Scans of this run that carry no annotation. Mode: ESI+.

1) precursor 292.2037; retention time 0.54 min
292.2059 100
277.9833 5
277.1922 12
276.1799 5
275.1680 16
259.0282 6
247.0511 5
223.1499 6
218.1132 7
215.1451 7
208.9052 8
207.1299 6
204.1031 25
195.1106 5
193.1278 8
173.1356 6
168.0069 6
167.0197 6
149.0621 5
148.0485 15
147.0478 75
146.1688 18
138.0571 5
129.1440 5
121.0684 10
120.0635 9
109.1089 5
96.0875 6

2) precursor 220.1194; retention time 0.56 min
220.1207 100
202.1106 20
202.0814 7
198.2107 5
184.0949 11
180.1112 4
175.0914 19
174.1108 6
173.1280 6
158.0620 5
157.1054 5
156.1041 4
140.0731 7
137.0773 6
133.1127 5
132.1087 12
130.0685 5
126.0357 5
124.0785 8
123.0645 5
122.0624 94
120.0697 5
118.0916 5
116.0384 9
95.0573 5
91.0633 4
90.0601 39
86.0998 5

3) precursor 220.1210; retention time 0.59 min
220.1188 100
214.9284 2
203.1117 3
202.1102 15
202.0721 3
201.1234 4
192.1221 2
184.0966 8
176.0390 3
174.1412 2
173.1341 3
169.1429 3
157.0783 6
152.0755 3
143.0922 3
133.1099 4
132.1067 12
130.0716 4
124.0794 4
122.0621 14
113.0583 3
100.0460 3
98.0261 3
90.0599 24
90.0203 3
87.0866 3
86.1009 4
83.0526 2

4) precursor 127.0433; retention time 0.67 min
127.0422 100
120.9858 13
84.9653 68
80.9971 4

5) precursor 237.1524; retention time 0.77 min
221.1367 9
220.1339 100
185.0469 6
183.0964 4
175.1172 6
147.0064 5
107.0531 17
89.1153 5

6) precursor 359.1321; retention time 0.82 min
359.1353 8
344.6748 6
341.2197 5
322.1892 6
311.0415 5
293.0272 13
269.0914 6
268.1139 6
264.8556 7
262.0640 7
245.2257 6
217.9797 6
213.1641 6
203.0243 6
199.0884 6
198.0801 5
188.0407 7
181.0770 15
180.0671 19
179.0678 7
178.0613 6
176.9816 8
152.1182 7
134.9410 6
121.1054 8
84.0932 8
84.0541 10
83.0905 100

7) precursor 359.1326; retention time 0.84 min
344.8369 5
343.0357 5
324.9049 5
311.0289 9
298.0271 4
295.0903 7
294.9978 5
294.0051 4
293.0271 7
290.9965 5
272.0467 11
268.9096 4
253.0398 6
250.9391 5
245.1392 4
231.9237 5
218.1016 5
213.9788 4
194.0525 5
181.0801 6
180.0770 27
173.9943 5
172.0417 5
170.0241 7
148.0813 8
129.0573 5
83.0894 100

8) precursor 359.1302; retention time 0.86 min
356.9631 5
313.0540 6
311.0423 11
293.9492 5
291.0154 5
272.1727 6
266.9460 5
260.1302 7
217.1388 4
198.0853 6
185.1633 5
181.0060 5
180.0706 12
144.0724 5
84.0929 9
83.0906 100

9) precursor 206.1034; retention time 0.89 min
189.0753 16
188.0735 100
170.0649 5
159.0946 7
147.0679 10
146.0628 52
144.0832 14
143.0766 8
132.0834 9
118.0694 11

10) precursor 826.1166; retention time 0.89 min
774.2985 5
746.9721 6
685.5745 5
677.9913 6
643.9869 5
623.0456 9
623.0220 11
622.0264 100
588.5444 5
531.4762 6
530.5590 6
526.8502 4
453.9115 4
439.0180 4
414.9899 5
413.9550 4
374.9585 5
345.1326 5
236.0262 4
225.9961 5
224.0377 7
205.1018 30
205.0793 7
203.0523 6
189.0763 4
188.9644 4
188.0743 41
159.0910 5

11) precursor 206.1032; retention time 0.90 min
189.0758 10
188.0734 100
159.0961 13
146.0637 38
144.0845 11
142.0686 4
132.0849 5
118.0687 8

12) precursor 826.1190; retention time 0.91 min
740.0186 5
739.2176 5
689.3777 6
684.9787 7
665.0168 6
623.0264 13
622.0302 100
547.7308 6
540.0077 7
459.4499 5
455.9889 5
451.0878 6
413.9756 6
396.4056 5
391.9766 5
353.4008 5
333.0349 5
265.9484 4
205.1024 45
203.9877 4
202.9720 4
202.0972 5
190.0818 4
189.0759 10
188.0699 11
146.0662 12
119.0874 4
115.0616 4

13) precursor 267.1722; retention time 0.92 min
267.1732 100
265.0197 3
263.0765 3
258.0497 3
252.9050 3
251.1468 8
251.1224 8
250.1431 44
245.0785 3
245.0516 3
231.1361 3
228.9045 4
192.0248 3
191.0656 3
191.0290 3
181.0817 3
179.0714 10
176.1031 3
159.0236 3
151.0818 5
144.0824 3
137.0633 48
136.0694 3
124.0187 3
123.1158 2
122.0337 8
110.9994 5
89.1133 6

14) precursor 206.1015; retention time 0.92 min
189.0775 11
188.0732 100
170.0633 5
159.0958 9
146.0634 39
144.0845 9
143.0758 5
132.0833 5
118.0689 13

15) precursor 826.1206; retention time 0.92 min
766.0247 4
745.0021 4
712.9761 5
623.0449 9
622.5475 5
622.0276 100
618.2057 4
583.0338 5
558.0164 4
557.5822 4
540.0037 6
536.5295 5
505.3248 4
503.0368 7
488.4130 4
458.9120 5
443.0868 4
393.9717 9
329.9528 4
205.0987 21
189.0612 9
188.0742 22
147.0675 6
146.0646 14

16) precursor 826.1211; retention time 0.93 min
623.0355 24
622.0287 100
477.9879 4
206.0970 5
205.0993 30
203.0554 8
188.0747 29

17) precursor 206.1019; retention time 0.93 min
189.0774 9
188.0729 100
159.0943 7
146.0636 41
144.0842 10
143.0777 4
132.0848 4
118.0690 10

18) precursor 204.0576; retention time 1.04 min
193.0335 4
189.0745 6
188.0740 100
188.0467 5
175.0430 6
170.0609 14
146.0637 51
144.0857 11
142.0694 8
132.0872 12
118.0692 25
117.0673 9
85.1038 5

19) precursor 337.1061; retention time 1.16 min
337.1082 100
335.1946 11
317.0378 7
295.3337 8
285.0866 8
283.1394 6
279.0175 10
275.1629 9
272.9866 6
270.1163 9
270.0186 6
259.8941 7
257.0410 8
249.9894 6
249.1045 6
245.0343 6
229.1152 8
226.9553 6
206.1167 6
188.0685 10
187.1001 7
182.0878 7
174.9959 6
166.9536 7
147.0449 7
146.0653 7
136.0547 9
116.9368 6

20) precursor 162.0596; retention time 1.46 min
162.0558 100
151.8495 5
144.0457 5
138.0280 15
137.9979 14
134.0505 9
117.9804 6
116.0510 8

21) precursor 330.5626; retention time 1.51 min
325.1805 7
300.0376 17
283.0218 14
282.0304 96
264.0171 32
256.0365 10
239.0445 7
236.0288 12
231.0547 7
228.0512 7
223.1255 7
223.0240 8
220.0336 20
210.0479 14
209.0685 15
208.0639 40
202.0486 7
202.0188 11
201.2431 8
190.0533 19
190.0257 9
184.0127 9
164.0719 12
163.0597 16
162.0570 100
149.0615 20
146.9910 9
144.0485 12

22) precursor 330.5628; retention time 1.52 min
300.0417 24
286.1160 10
285.0403 9
282.0310 100
264.0180 31
262.0230 8
256.0474 34
254.0335 32
251.0075 8
246.0099 12
238.0455 20
236.0386 8
233.0763 9
230.1612 8
220.0290 20
213.0535 9
210.0448 19
208.0618 31
204.1063 15
202.0222 8
191.0565 19
190.0522 12
162.0568 98
149.0673 15
148.0425 18
147.0470 12
134.0587 10
123.0602 9

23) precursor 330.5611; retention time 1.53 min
326.1815 6
312.1896 6
305.0447 10
300.0376 15
283.0328 7
282.0297 85
264.0210 31
263.1118 7
261.9000 10
257.0396 11
256.0514 17
254.0349 11
246.0039 9
238.0408 20
232.9066 7
210.0506 10
208.0627 30
202.0251 9
192.0362 8
190.0515 35
188.1789 11
171.1588 7
163.0583 34
162.0584 100
162.0325 8
144.0468 10
125.0752 7
117.0565 6

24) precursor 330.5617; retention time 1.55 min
303.9921 8
303.0134 8
300.0399 18
283.0303 15
282.0313 68
265.0327 7
264.0225 33
257.0614 6
254.0351 13
246.0062 11
237.9120 6
236.0258 12
228.0441 9
220.0354 22
213.1292 7
210.0458 11
209.0660 12
208.0624 28
202.0199 14
192.0356 16
190.0545 24
182.0308 7
174.0253 8
162.0588 100
161.8950 10
147.0456 6
145.0509 10
119.0391 7

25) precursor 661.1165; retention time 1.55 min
472.5158 6
472.0654 7
471.0781 46
465.5247 6
456.0612 6
455.0570 5
454.1219 5
454.0645 25
453.0625 100
436.9711 7
419.0581 7
405.0062 5
359.0426 9
300.0286 11
284.0392 5
283.0268 5
282.0304 50
273.0225 7
265.0244 6
264.0211 19
256.0526 11
246.0063 9
238.0487 5
221.0364 5
220.0282 5
210.0446 8
208.0635 8
162.0598 5

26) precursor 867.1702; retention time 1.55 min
666.6546 5
661.1099 8
660.1156 11
660.0671 6
518.0333 7
495.4409 5
472.0711 7
471.0740 34
455.0541 6
455.0177 6
454.0643 11
454.0185 8
453.0602 100
453.0005 7
452.4790 6
442.5430 6
300.0469 6
283.0312 14
282.0301 45
281.9971 5
265.0180 5
264.0167 16
254.0331 7
246.0097 7
238.0398 7
202.0193 8
192.0356 5
174.0238 7

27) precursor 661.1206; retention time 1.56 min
622.0304 5
535.6436 5
509.0381 5
494.0862 5
472.0364 7
471.0700 29
455.5163 5
454.0602 16
453.0622 100
435.9788 4
393.0155 4
300.0429 11
282.0291 50
273.0233 4
264.0218 17
256.0502 6
252.0276 6
246.0101 16
236.0223 5
220.0252 6
208.0619 13
202.0262 7

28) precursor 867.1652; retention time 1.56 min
752.9597 6
661.1110 15
660.1123 17
657.5273 5
618.4977 6
595.6691 5
575.6880 7
529.4976 7
520.0195 7
497.9865 6
495.9790 6
494.0900 7
472.0860 14
471.0740 56
454.0603 26
453.5134 10
453.0609 100
452.7241 6
436.9713 5
414.6563 6
376.1829 7
300.0436 10
283.0347 8
282.0295 56
256.0519 10
246.0454 6
246.0074 7
238.0367 6

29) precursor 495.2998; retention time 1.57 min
493.2820 40
478.2740 15
468.2504 16
467.8422 16
467.2748 20
466.2595 37
462.9751 15
453.0678 18
453.0215 16
452.9917 18
386.0485 18
382.0515 17
369.0399 16
331.0883 20
282.0305 45
253.2293 15
253.0955 18
240.1125 16
229.2006 30
196.1011 14
187.0964 15
183.0852 15
172.0828 18
161.0635 16
156.1383 17
155.1210 100
154.8329 19
98.1012 16

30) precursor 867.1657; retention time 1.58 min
788.2262 6
699.3589 5
698.0601 7
662.1132 5
661.1248 17
661.0862 5
660.1133 16
650.4879 5
578.3741 4
559.5474 4
507.4339 5
473.5349 5
472.0810 8
471.0699 42
455.0784 7
454.6534 5
454.0681 15
453.0605 100
439.0981 4
301.0295 5
300.0387 6
287.0390 5
283.0340 8
282.0293 41
264.0204 17
262.0941 6
250.1557 6
228.0585 5

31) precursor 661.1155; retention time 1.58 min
513.3434 5
472.0811 5
472.0344 10
471.0727 37
457.0614 6
455.9810 4
454.7343 5
454.0693 24
453.0628 100
401.9675 5
368.0507 9
300.0369 6
295.2096 5
284.0402 4
282.0312 34
273.0232 5
264.0206 36
260.0427 5
256.0527 6
255.0387 5
246.0058 14
243.9850 4
238.0355 7
228.0697 5
210.0691 6
208.0630 14
162.0598 10

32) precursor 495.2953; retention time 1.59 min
495.2975 100
493.3210 9
493.0016 5
471.0591 6
466.2749 6
453.0716 6
448.5069 6
421.2150 9
353.1873 5
352.1466 6
348.1584 5
348.1194 6
323.1151 5
287.9485 6
282.0317 28
279.1461 5
253.0826 8
239.0406 7
238.1560 5
229.2067 15
192.0381 6
157.1260 5
155.1261 15
153.1139 8
149.0216 5
145.0676 18
112.1138 6
97.0374 7

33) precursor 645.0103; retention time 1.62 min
645.0161 100
643.2114 17
623.0559 24
574.9111 15
546.8812 15
543.4995 19
541.9738 18
501.9372 16
481.0595 21
478.5627 22
464.1588 15
454.1140 21
445.0002 19
442.4902 18
440.1319 19
421.9629 20
414.4740 18
390.0536 17
380.0130 15
349.2131 16
338.1966 16
319.0672 19
279.2312 16
268.9271 16
202.0204 17
187.1045 14
164.0646 31
149.0665 26

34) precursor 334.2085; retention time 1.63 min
331.2052 9
328.0322 7
319.0358 10
315.1586 8
313.1317 10
300.0410 10
290.0485 12
288.9665 8
285.9580 8
284.9553 9
284.0464 17
282.0312 40
267.0837 8
257.0229 10
235.0199 9
217.9972 9
204.1051 97
204.0711 8
202.0197 11
193.0385 7
188.1787 51
162.0525 10
148.0516 10
147.0485 100
147.0136 8
142.0972 9
136.0768 8
114.0974 8

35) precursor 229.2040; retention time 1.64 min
227.0061 35
203.0400 44
202.0068 100
189.0328 40
187.0572 31
170.0838 52
167.1434 40
159.0014 35
157.0181 37
155.1239 31
155.0065 46
147.0501 46
128.9874 42
126.0716 50
122.0737 35
116.9225 44
114.9791 37
101.0166 46
97.9732 62

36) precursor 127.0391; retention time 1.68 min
120.9873 8
109.0228 11
102.9733 20
85.9691 12
84.9639 100

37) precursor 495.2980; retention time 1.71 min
495.2958 100
493.2833 9
477.3047 2
467.2745 2
466.2711 4
422.2054 3
421.2288 3
404.9426 2
399.2668 2
362.1013 3
350.2008 3
337.1283 2
336.1527 2
267.0991 4
260.9601 2
253.0945 5
239.1062 2
230.2094 2
229.2077 7
226.0950 2
214.1286 2
213.1355 3
171.1474 2
155.1203 11
147.0472 6
145.0637 3
129.1423 9
75.0998 3

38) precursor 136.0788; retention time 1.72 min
136.0789 100
125.0647 8
105.0396 12

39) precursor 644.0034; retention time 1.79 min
641.5117 30
640.9982 100
613.1839 30
606.5051 32
603.0091 39
602.0132 41
589.0991 34
580.1755 37
554.9622 44
524.1458 48
499.9454 32
499.6618 32
487.1322 34
483.0098 37
480.2104 35
479.0152 42
473.1627 34
449.9904 38
444.2301 37
428.9286 30
375.8275 39
374.9134 39
373.9628 39
316.9947 28
292.8931 35
259.0693 35
246.9938 28
151.0351 37

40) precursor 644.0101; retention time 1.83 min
644.0095 100
641.0107 13
616.5214 3
602.0151 6
588.3489 5
583.8048 5
581.8465 4
554.9542 4
544.9470 3
529.4702 4
517.9810 3
512.5889 3
497.1014 3
494.2385 3
480.4976 4
480.0599 4
472.0836 4
441.0579 3
440.9277 3
429.3843 3
422.9676 4
411.7930 3
393.9637 3
343.8892 3
251.1011 3
206.9717 3
167.0278 3
166.0509 3

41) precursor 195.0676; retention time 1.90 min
195.0698 25
193.0101 20
184.0540 27
177.0259 20
176.1065 22
170.9661 19
162.0079 27
153.0588 20
152.9502 18
152.0788 16
148.1179 15
146.9580 27
144.9669 15
135.0486 100
134.9447 18
116.0059 38
107.0547 14
84.9663 19

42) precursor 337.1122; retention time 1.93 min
335.2917 25
331.2121 25
320.9111 41
318.1899 39
314.1794 25
313.2064 55
311.1904 33
297.9928 25
291.9937 32
287.0385 29
278.9913 36
266.0652 39
257.1656 28
251.1215 29
250.9349 25
242.9942 33
229.0207 26
206.1167 100
204.1041 46
193.0426 29
190.0532 26
181.0392 29
180.8073 62
179.0904 30
159.1138 32
157.0764 32
150.0470 45
142.1016 48

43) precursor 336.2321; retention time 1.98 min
334.2144 100
322.0284 17
319.2008 35
316.1161 18
315.2156 19
313.1808 47
312.1736 24
303.2329 16
302.0259 26
292.1519 17
256.0435 20
252.9019 19
238.1634 20
233.0178 21
223.0070 23
217.0679 36
215.0280 32
206.1253 33
205.9995 23
199.0805 22
195.0955 15
194.0662 18
192.0642 24
188.0229 18
149.0628 33
148.0451 17
147.0499 51
131.9878 25

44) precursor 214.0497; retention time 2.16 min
214.0511 100
204.0394 5
203.0245 5
202.0150 5
201.1270 5
190.7847 4
186.1313 5
174.9905 4
163.0334 5
162.0145 5
153.0549 5
144.0013 10
117.0699 5
113.0764 5
107.0511 4
102.9686 4
96.0714 6

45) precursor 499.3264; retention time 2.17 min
499.3228 52
497.3118 93
480.2971 10
475.7581 8
440.5032 10
392.0415 10
348.0772 10
330.0356 14
305.9346 9
278.1949 10
277.1906 49
277.1279 11
276.0350 11
275.1744 35
266.1869 9
224.0371 8
208.0653 9
207.1216 22
206.1201 100
204.1018 17
204.0300 10
168.0688 9
150.0545 11
147.0498 22
130.1455 9
129.1438 16
121.0689 8
112.1202 10

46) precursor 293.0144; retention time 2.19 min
293.0185 100
285.0122 6
284.0081 6
280.8307 8
271.0670 6
269.0801 5
269.0414 6
266.0309 6
259.0542 6
249.2821 5
241.0363 21
239.9264 6
237.2285 8
229.0836 10
228.1651 8
225.0157 7
219.0261 6
216.0519 5
201.0133 6
194.9391 7
193.1382 7
192.0391 6
185.9926 8
185.1079 6
179.0824 5
173.0101 5
163.0624 6
130.0859 5

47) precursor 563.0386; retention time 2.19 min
521.6077 4
520.2147 4
470.5211 4
456.9153 5
419.0501 4
407.6643 6
311.0233 6
295.0094 11
294.0150 19
293.0165 100
271.0329 5
265.0424 4
248.0229 4
178.0280 5

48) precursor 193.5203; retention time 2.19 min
191.0182 9
189.9971 25
188.9699 10
175.0603 8
174.0569 11
170.9742 6
170.0739 12
153.0173 6
150.0320 7
147.0667 39
146.0636 100
145.0648 6
143.0956 10
135.0466 17
134.0461 6
133.0646 6
132.0570 8
128.0524 5
116.9962 7
103.9248 9

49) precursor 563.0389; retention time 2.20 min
476.4763 5
470.6668 4
439.1946 5
427.0788 6
408.9778 4
391.9892 5
311.0273 10
296.1783 5
295.0089 21
294.0154 18
293.0157 100
277.1950 5
276.0767 5
271.9948 5
271.0262 12
207.1048 4

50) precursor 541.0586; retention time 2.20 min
512.9521 4
436.9766 6
273.0314 40
272.0358 8
271.0320 100
270.1512 5
247.1855 4
242.8913 5
239.0769 4
213.0401 5
204.0757 4
184.0799 4
167.0764 4
157.9969 4
156.0164 41
91.0286 4

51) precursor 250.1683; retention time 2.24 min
235.0250 6
229.0027 7
221.0027 8
211.0818 7
206.1207 35
195.0334 12
177.0264 9
175.1105 5
167.0449 10
166.0237 7
156.0196 5
155.0214 7
149.0533 10
148.9719 8
148.0514 20
147.0478 100
147.0214 5
146.9935 9
129.1411 12
119.0515 11
117.0600 6
112.1155 8
108.0526 11
107.0556 36
100.0668 5
84.0730 6
83.0696 7
81.0767 5

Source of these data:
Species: Homo sapiens
MS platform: impact
Sample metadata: time: day 6; method: C18 reverse phase, ESI positive, Maxis Impact HD; material: feces; extract: ethanol-water (9:1); clinical group: healthy
Data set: Malawi Legume Study
Keywords: Stool, metabolomics
